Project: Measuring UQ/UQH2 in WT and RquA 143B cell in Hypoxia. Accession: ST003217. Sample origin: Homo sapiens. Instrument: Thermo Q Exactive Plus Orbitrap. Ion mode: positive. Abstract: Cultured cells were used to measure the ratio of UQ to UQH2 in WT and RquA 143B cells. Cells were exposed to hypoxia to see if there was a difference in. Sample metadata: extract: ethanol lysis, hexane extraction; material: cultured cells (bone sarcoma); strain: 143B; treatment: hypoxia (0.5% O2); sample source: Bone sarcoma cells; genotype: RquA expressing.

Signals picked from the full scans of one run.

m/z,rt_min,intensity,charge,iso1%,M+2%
630.631,2.39,7.3e4,-,-,-
913.617,2.39,4.4e4,-,-,-
796.067,2.39,3.7e4,-,-,-
868.670,2.39,3.6e4,-,-,-
861.507,2.40,3.8e4,-,-,-
750.646,2.40,1.2e5,-,-,-
841.706,2.40,9.3e4,-,-,-
842.687,2.40,8.9e4,-,-,-
724.522,2.40,7.0e4,-,-,-
738.547,2.40,5.0e4,-,-,-
761.820,2.40,4.4e4,-,-,-
876.552,2.40,4.2e4,-,-,-
855.565,2.40,4.1e4,1,79,-
858.598,2.40,4.5e4,-,-,-
882.598,2.40,3.8e4,-,-,-
647.457,2.41,1.8e5,-,-,-
702.415,2.41,8.8e4,-,-,-
680.482,2.41,8.7e4,-,-,-
633.636,2.41,7.7e4,1,44,-
631.627,2.41,7.1e4,-,-,-
601.520,2.41,5.1e4,1,46,-
630.633,2.42,7.4e4,-,-,-
750.646,2.42,1.2e5,-,-,-
760.216,2.42,5.7e4,1,49,-
890.604,2.42,5.2e4,-,-,-
858.609,2.42,4.7e4,-,-,-
868.672,2.42,3.6e4,-,-,-
846.657,2.43,6.0e4,-,-,-
912.623,2.43,6.9e4,1,63,-
804.677,2.43,3.7e4,-,-,-
888.553,2.43,5.9e4,-,-,-
760.956,2.43,4.5e4,-,-,-
791.554,2.43,6.1e4,-,-,-
858.598,2.43,5.0e4,-,-,-
715.546,2.45,3.8e4,-,-,-
631.624,2.45,3.6e4,-,-,-
804.556,2.46,5.1e4,1,80,-
843.714,2.46,4.7e4,-,-,-
889.572,2.46,4.9e4,-,-,-
847.646,2.46,3.6e4,-,-,-
610.590,2.46,7.8e4,-,-,-
891.108,2.47,6.7e4,-,-,-
913.119,2.47,6.6e4,-,-,-
765.593,2.47,4.6e4,-,-,-
868.673,2.47,3.6e4,-,-,-
724.524,2.47,6.7e4,-,-,-
731.565,2.48,8.2e4,-,-,-
843.712,2.48,4.5e4,-,-,-
876.552,2.48,4.3e4,-,-,-
842.687,2.48,9.4e4,-,-,-
664.530,2.48,5.3e4,-,-,-
706.795,2.48,5.3e4,-,-,-
746.886,2.48,5.1e4,1,52,-
890.607,2.49,8.3e4,1,48,-
912.612,2.49,4.1e4,-,-,-
750.625,2.49,1.1e5,-,-,-
841.699,2.49,8.6e4,-,-,-
843.734,2.49,6.0e4,-,-,-
761.038,2.49,3.9e4,-,-,-
611.538,2.50,7.0e4,-,-,-
829.553,2.50,5.5e4,-,-,-
882.599,2.50,4.2e4,-,-,-
773.069,2.51,3.9e4,-,-,-
830.558,2.51,5.2e4,-,-,-
891.620,2.51,4.1e4,-,-,-
843.699,2.51,3.9e4,-,-,-
765.594,2.52,5.3e4,-,-,-
827.689,2.52,8.4e4,-,-,-
918.697,2.52,3.9e4,-,-,-
876.550,2.52,3.6e4,-,-,-
697.522,2.52,4.2e4,-,-,-
805.558,2.52,5.0e4,-,-,-
828.531,2.53,1.2e5,-,-,-
743.578,2.53,1.1e5,-,-,-
781.581,2.53,1.1e5,-,-,-
849.670,2.53,8.3e4,-,-,-
889.562,2.53,4.1e4,-,-,-
893.679,2.53,3.8e4,-,-,-
878.695,2.53,3.6e4,-,-,-
867.666,2.53,6.2e4,-,-,-
860.622,2.53,4.7e4,-,-,-
740.549,2.54,1.1e5,1,48,-
751.545,2.54,5.4e4,-,-,-
846.644,2.54,1.1e5,-,-,-
725.531,2.54,4.7e4,-,-,-
841.704,2.54,9.7e4,-,-,-
855.566,2.54,5.9e4,1,61,-
869.593,2.54,4.2e4,-,-,-
847.636,2.54,5.0e4,-,-,-
830.691,2.54,3.6e4,-,-,-
678.514,2.55,6.4e4,-,-,-
890.614,2.55,6.6e4,-,-,-
865.656,2.55,1.1e5,-,-,-
858.603,2.55,9.6e4,-,-,-
842.695,2.55,9.6e4,-,-,-
841.691,2.55,9.6e4,-,-,-
851.683,2.55,7.6e4,-,-,-
727.544,2.55,3.7e4,-,-,-
856.576,2.55,3.7e4,-,-,-
860.501,2.55,4.8e4,-,-,-
